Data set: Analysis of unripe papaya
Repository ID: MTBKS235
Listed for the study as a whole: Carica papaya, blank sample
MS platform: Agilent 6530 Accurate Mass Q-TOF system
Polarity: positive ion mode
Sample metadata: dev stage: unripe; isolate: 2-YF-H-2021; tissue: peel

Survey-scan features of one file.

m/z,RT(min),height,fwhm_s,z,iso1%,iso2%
228.195,38.21,1.2e3,8,-,-,-
274.274,38.22,1.9e3,20,-,-,-
218.211,38.22,1.8e3,12,-,-,-
924.014,38.27,2.3e3,20,-,-,-
391.284,38.27,1.8e3,29,-,-,-
359.314,38.28,2.0e3,6,-,-,-
408.312,38.28,1.7e3,3,-,-,-
427.377,38.29,1.9e3,21,-,-,-
158.963,38.29,1.4e3,12,-,-,-
246.243,38.29,1.2e3,4,-,-,-
484.386,38.29,1.8e3,1,-,-,-
239.128,38.29,1.7e3,5,-,-,-
417.338,38.30,1.1e3,7,-,-,-
246.240,38.30,1.3e3,4,-,-,-
616.461,38.32,2.0e3,58,-,-,-
484.381,38.32,2.0e3,1,-,-,-
142.098,38.34,1.3e3,6,-,-,-
163.074,38.35,1.7e3,45,-,-,-
408.310,38.36,1.5e3,9,-,-,-
228.196,38.36,1.4e3,4,-,-,-
574.536,38.36,1.4e3,10,-,-,-
424.361,38.37,1.2e3,4,-,-,-
274.273,38.40,2.0e3,17,-,-,-
660.489,38.41,1.3e3,27,-,-,-
239.129,38.44,1.7e3,15,-,-,-
142.097,38.44,1.2e3,2,-,-,-
352.307,38.46,1.6e3,7,-,-,-
130.158,38.48,1.7e3,11,-,-,-
748.038,38.48,1.6e3,20,-,-,-
628.196,38.55,1.4e3,6,-,-,-
694.140,38.55,2.0e3,15,-,-,-
274.275,38.55,1.9e3,2,-,-,-
484.384,38.56,2.4e3,59,-,-,-
352.307,38.58,1.4e3,3,-,-,-
574.536,38.58,1.3e3,12,-,-,-
142.098,38.59,1.3e3,22,-,-,-
616.452,38.59,1.7e3,2,-,-,-
352.300,38.60,1.5e3,2,-,-,-
694.138,38.61,1.6e3,1,-,-,-
424.281,38.63,1.2e3,11,-,-,-
